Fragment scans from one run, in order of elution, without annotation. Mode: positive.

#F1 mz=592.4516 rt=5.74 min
123.119	2
147.116	3
149.136	2
161.132	4
189.156	2
243.208	5
257.227	4
261.226	2
273.262	3
313.275	4
335.271	3
336.262	3
367.346	3
369.355	100
383.328	7
384.337	22
385.357	5
512.414	3
574.476	5
574.499	6
575.423	9
575.510	3
592.458	33

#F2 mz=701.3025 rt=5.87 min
184.074	100
213.169	24
215.168	16
369.369	31
370.354	31
383.330	63
666.520	42
683.539	57

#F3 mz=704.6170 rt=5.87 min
86.098	2
125.000	6
184.073	100
185.076	41
686.568	11
702.313	7

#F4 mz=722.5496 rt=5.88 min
184.072	1
264.266	1
280.260	2
346.010	1
369.356	1
462.795	1
502.498	7
503.511	1
520.509	7
521.512	1
652.430	1
656.440	1
682.442	3
693.013	5
693.507	1
703.579	1
705.490	1
722.549	100

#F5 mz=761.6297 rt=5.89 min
184.073	23
703.574	100
761.620	16

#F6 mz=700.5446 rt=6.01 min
121.102	1
135.117	2
177.166	2
225.167	2
265.256	3
267.213	3
281.224	2
291.210	6
309.221	11
318.216	2
337.276	4
339.289	68
369.350	17
370.355	2
383.258	6
383.332	8
384.335	10
385.276	1
409.285	2
647.503	9
664.493	2
665.512	68
682.517	6
683.470	5
683.506	2
683.534	4
698.265	3
700.536	100

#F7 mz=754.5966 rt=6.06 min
145.101	2
146.982	5
184.071	4
313.279	3
317.211	2
333.204	2
335.225	3
351.216	3
365.318	2
366.181	2
367.336	100
368.339	4
369.350	25
370.357	6
383.330	16
384.333	3
385.343	7
549.486	9
565.518	23
571.467	25
683.541	5
695.460	35
701.541	11
719.558	14
736.583	3
737.565	7

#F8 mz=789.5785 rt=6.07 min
147.117	3
184.073	9
349.199	4
350.203	3
367.209	7
368.335	3
369.350	82
370.355	100
371.357	4
385.223	5
386.229	3
403.213	3
478.324	6
504.345	4
603.534	19
604.540	5
631.434	5
648.534	3
687.453	4
713.553	4
729.503	3
729.580	4
730.485	6
736.554	12
754.560	13
771.541	7
772.557	10
772.591	8

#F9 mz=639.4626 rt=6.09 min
135.120	1
211.054	2
271.117	2
271.140	2
369.349	4
369.366	2
370.354	5
370.374	1
453.115	1
454.122	1
509.185	3
510.178	3
510.192	2
510.228	1
519.179	1
566.248	7
579.412	2
622.313	44
622.457	1
639.463	100

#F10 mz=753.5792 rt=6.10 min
184.074	10
262.225	5
313.197	3
315.191	2
317.210	3
331.182	4
349.193	4
350.203	3
367.337	24
368.338	34
369.353	36
370.355	35
383.332	42
384.336	46
385.350	2
461.326	3
462.309	2
462.330	3
574.495	5
682.530	3
682.555	4
700.544	27
718.551	28
735.553	3
735.580	4
736.537	5
736.564	17
753.581	100

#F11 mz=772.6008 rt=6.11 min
161.134	3
184.073	33
185.077	7
186.077	3
243.212	2
315.197	4
333.206	9
351.217	8
367.337	8
369.229	4
369.352	100
370.355	7
371.358	3
701.546	8
719.561	29
737.570	9
754.574	2
755.584	4

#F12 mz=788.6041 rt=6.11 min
147.116	2
184.073	3
349.203	3
367.212	3
367.336	4
369.352	95
370.353	4
371.359	3
478.331	4
729.502	3
735.551	8
753.569	8
771.569	6
788.597	100

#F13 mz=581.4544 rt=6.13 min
249.186	3
277.182	4
369.348	3
463.415	13
519.475	74
529.460	7
547.471	34
564.499	100

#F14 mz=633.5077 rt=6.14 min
147.115	2
179.141	2
179.151	4
247.242	2
264.090	2
264.125	2
265.099	2
277.215	13
295.240	3
321.242	2
339.290	9
351.254	8
369.351	14
370.353	22
370.376	1
598.462	2
615.499	69
631.463	6
633.500	100

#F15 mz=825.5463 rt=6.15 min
184.074	5
369.350	2
370.346	2
478.329	9
479.322	1
533.309	2
550.327	8
623.482	2
661.426	1
697.424	2
730.559	1
766.491	1
767.555	5
767.610	1
772.546	1
772.597	1
785.428	2
790.612	4
790.697	1
806.581	3
807.539	1
807.557	1
807.593	4
807.669	1
808.577	3
822.587	2
822.889	3
825.547	100

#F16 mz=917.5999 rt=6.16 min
163.116	2
184.069	4
217.157	7
219.176	22
261.150	2
263.172	2
362.181	1
524.271	2
527.403	2
564.335	5
564.495	2
580.315	2
581.349	3
717.580	3
743.445	1
757.572	5
782.515	4
798.486	5
799.491	15
799.520	24
857.525	7
864.656	7
864.687	4
882.641	13
899.684	13
900.505	4
900.637	5
917.602	100

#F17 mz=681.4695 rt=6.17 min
59.063	6
119.085	100
119.097	17
149.130	4
327.197	6
369.351	16
369.368	5
370.361	17
383.326	30
496.263	7
545.374	6
561.368	10
561.398	4
584.469	6
608.376	15
621.481	15
646.520	4
646.541	4
663.517	7
664.454	14
664.497	11
679.295	9

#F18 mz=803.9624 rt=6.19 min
184.074	48
185.077	4
369.350	3
370.355	3
621.486	6
745.476	5
758.574	4
782.568	92
783.571	100
784.574	22

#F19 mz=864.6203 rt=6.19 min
184.074	10
806.568	100
846.631	4
864.622	25

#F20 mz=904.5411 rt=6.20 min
184.073	2
369.350	1
478.335	3
550.327	2
562.278	1
579.523	1
623.490	1
627.538	10
648.297	3
718.592	1
758.565	2
782.568	1
783.561	1
806.561	1
843.590	1
844.488	1
844.500	2
844.525	5
844.631	1
851.631	1
869.625	1
869.655	1
886.628	4
887.531	1
887.568	2
887.607	1
887.667	1
904.540	100

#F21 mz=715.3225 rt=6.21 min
184.076	33
311.160	12
347.194	26
367.331	16
368.355	10
369.358	81
370.348	12
370.363	24
383.330	100
385.345	7
413.261	14
574.498	8
600.520	17

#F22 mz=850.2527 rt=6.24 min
184.073	4
221.084	1
223.065	4
267.000	3
281.052	8
297.086	4
299.060	2
341.018	10
355.071	39
359.031	2
369.352	1
371.103	29
373.083	1
389.115	1
415.035	1
429.091	14
445.121	18
463.132	1
478.332	1
496.343	1
503.109	6
519.138	3
575.514	1
577.126	3
758.565	6
815.212	14
832.588	3
850.250	100

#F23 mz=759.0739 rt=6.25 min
86.098	6
125.000	15
166.063	3
184.074	100
184.851	4
184.865	3
184.962	6
185.075	14
496.340	6
502.328	3
575.501	3
756.137	12
757.137	3

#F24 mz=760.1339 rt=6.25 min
86.098	3
125.000	7
184.073	100
185.076	32
186.078	5
757.127	4

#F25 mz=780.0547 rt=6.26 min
184.073	46
185.076	7
721.477	3
758.568	73
759.572	100
760.576	47

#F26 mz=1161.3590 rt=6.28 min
184.073	9
758.566	65
759.573	11
780.549	7
781.554	5
782.568	100
783.571	11
804.552	3
805.554	2
806.570	6

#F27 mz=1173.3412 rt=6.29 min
184.072	7
758.569	53
759.566	19
760.578	7
772.593	3
780.555	13
781.549	7
782.568	100
783.565	21
784.560	2
796.581	3
804.544	7
804.572	5
805.551	11
805.585	3
806.559	6
806.587	5
807.544	2
808.587	4
830.563	9
1173.339	35

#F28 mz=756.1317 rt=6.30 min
86.096	6
161.145	7
184.071	100
185.076	13
243.205	6
301.208	2
333.207	7
367.339	31
368.341	31
369.351	83
370.350	22
371.366	13
659.512	3
685.532	14
702.543	14
703.558	11
720.558	4
735.543	7

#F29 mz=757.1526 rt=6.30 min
86.096	3
123.116	2
173.132	5
184.074	100
185.072	3
185.077	5
367.341	12
368.349	3
369.352	24
370.350	33
371.371	11
478.330	13
575.515	7
720.550	3

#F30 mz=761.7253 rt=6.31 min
125.000	3
184.074	100
185.077	49
186.078	38
187.081	5
758.570	2
759.133	8

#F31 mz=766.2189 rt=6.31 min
184.074	47
369.352	26
579.533	27
580.538	72
581.539	41
731.528	4
732.554	6
748.551	3
749.536	5
749.559	5
756.557	5
758.570	100
759.569	4
761.570	2

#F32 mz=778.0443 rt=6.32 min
184.072	1
369.349	1
443.259	1
478.257	1
478.329	9
479.330	3
502.329	11
503.330	4
575.502	4
576.509	2
637.929	1
641.259	1
649.423	2
649.919	4
664.267	1
737.437	2
738.448	1
743.539	1
758.567	3
759.564	2
760.577	1
761.573	1
772.519	1
775.544	1
778.044	100

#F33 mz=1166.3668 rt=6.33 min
184.073	5
758.567	100
759.569	11
782.568	51
783.570	6

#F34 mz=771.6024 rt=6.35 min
184.073	15
349.201	4
350.206	2
367.212	5
367.334	4
368.215	3
368.339	4
369.352	28
370.355	41
579.534	4
580.538	38
581.541	28
582.544	100
718.544	8
736.559	10
754.560	16
758.569	23
759.569	6
760.577	3

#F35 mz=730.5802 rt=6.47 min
135.118	1
147.117	1
161.133	1
179.141	1
184.073	15
209.118	1
287.274	1
291.202	1
293.215	2
311.236	1
365.318	1
367.337	9
369.353	29
370.358	1
371.355	1
383.329	2
384.334	1
385.346	3
401.346	1
575.507	2
577.464	1
659.537	1
677.554	3
695.561	5
712.553	2
713.560	2
730.574	100

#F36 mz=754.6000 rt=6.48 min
161.133	2
315.196	4
333.206	7
351.217	7
367.335	14
369.352	100
370.356	4
571.525	2
579.535	4
601.463	2
683.540	2
695.516	4
701.549	11
719.557	23
737.568	4
754.591	60

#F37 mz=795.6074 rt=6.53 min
184.074	7
369.353	4
370.357	3
579.533	100
612.500	2
736.501	4
778.559	16
784.586	10

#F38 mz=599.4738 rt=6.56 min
59.064	19
59.075	3
123.120	5
136.122	4
147.114	9
149.136	5
152.067	5
153.049	3
170.079	6
171.086	5
217.202	4
229.190	4
248.251	4
367.331	12
368.346	9
369.355	71
370.355	100
370.381	27
385.333	2
539.422	100
564.457	3
582.457	9

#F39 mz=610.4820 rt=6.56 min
147.115	2
207.102	6
243.222	2
259.242	2
355.072	4
369.352	100
370.353	6
371.359	3
575.445	16
592.508	2
593.440	2
593.479	3
610.476	58

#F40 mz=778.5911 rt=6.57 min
147.118	3
161.132	3
184.073	11
339.198	6
357.207	9
367.341	4
369.352	100
371.356	3
375.213	4
467.376	5
478.323	5
505.343	8
579.533	7
589.482	8
589.517	3
595.539	3
683.491	3
707.541	6
719.521	3
720.576	4
725.551	21
731.612	5
743.567	22
761.595	31
766.574	6
772.555	4
772.590	8
773.587	5

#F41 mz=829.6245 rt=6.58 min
184.074	100
186.077	3
219.173	10
369.353	28
370.359	9
579.533	4
646.553	5
734.590	3
742.578	27
752.566	6
770.493	4
770.517	3
770.547	10
771.624	4
776.578	7
784.581	4
794.529	7
794.607	9
798.575	7
811.556	3
811.595	8
811.647	7
812.500	9
812.544	7
812.583	9
812.618	15
822.045	3
826.916	3

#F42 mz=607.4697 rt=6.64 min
81.070	4
135.115	2
189.163	6
221.124	6
238.115	20
369.349	100
370.338	12
370.354	18
370.370	12
371.355	26
371.373	20
372.363	24
589.445	8
590.453	15

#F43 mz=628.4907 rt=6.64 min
161.132	2
207.098	4
215.183	2
235.245	3
313.264	2
369.352	100
370.345	3
370.356	4
371.103	4
371.366	3
593.457	13
593.506	2
610.484	4
628.497	46

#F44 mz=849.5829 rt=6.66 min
184.075	20
185.075	6
340.292	2
370.351	3
398.383	3
557.380	2
579.520	2
579.541	12
604.547	7
734.570	13
760.587	17
761.589	34
762.594	100
796.629	4
814.623	3
814.661	3
831.591	7
832.619	3
832.644	5

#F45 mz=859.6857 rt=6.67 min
184.072	21
369.357	7
478.333	5
479.325	5
504.364	4
505.347	6
577.320	8
577.504	3
578.523	12
579.530	3
602.325	9
603.351	4
603.540	6
740.456	6
756.023	9
758.559	14
758.602	3
760.584	72
772.590	100
779.104	3
799.525	17
799.562	4
824.635	6
841.674	5
842.588	18
859.686	22

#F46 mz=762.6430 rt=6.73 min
86.098	2
124.999	4
184.073	100
185.076	49
186.078	23
369.353	2
760.136	12

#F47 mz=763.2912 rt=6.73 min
125.000	3
184.074	100
185.076	38
186.078	25
187.080	3
761.152	3

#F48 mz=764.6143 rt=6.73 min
184.073	75
185.077	33
186.077	40
187.080	9
369.351	12
579.533	100
747.556	4
760.584	6
762.165	7

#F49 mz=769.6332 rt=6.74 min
184.073	35
185.075	3
369.351	4
370.355	5
760.584	100
761.588	89
762.590	4

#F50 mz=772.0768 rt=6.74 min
124.999	2
146.981	3
161.134	3
184.073	100
185.078	5
369.351	39
370.356	26
371.362	3
478.330	3
504.342	8
505.344	3
577.525	4
578.526	6
599.508	10
600.500	3
719.558	4
723.494	12
724.474	4
724.500	8
737.560	3
755.593	3
760.585	85
761.590	68
762.586	5
762.616	3
763.599	4
764.588	3
772.077	34

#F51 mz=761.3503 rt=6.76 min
86.098	2
125.001	6
184.074	100
185.077	40
496.340	2
497.344	2
759.145	15

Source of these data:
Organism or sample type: Rattus norvegicus
This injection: method: reversed phase LC-QTOF; time: 52 weeks of diet; feeding state: Fed; material: plasma; genotype: high capacity runner; treatment: ad libitum feeding
Project: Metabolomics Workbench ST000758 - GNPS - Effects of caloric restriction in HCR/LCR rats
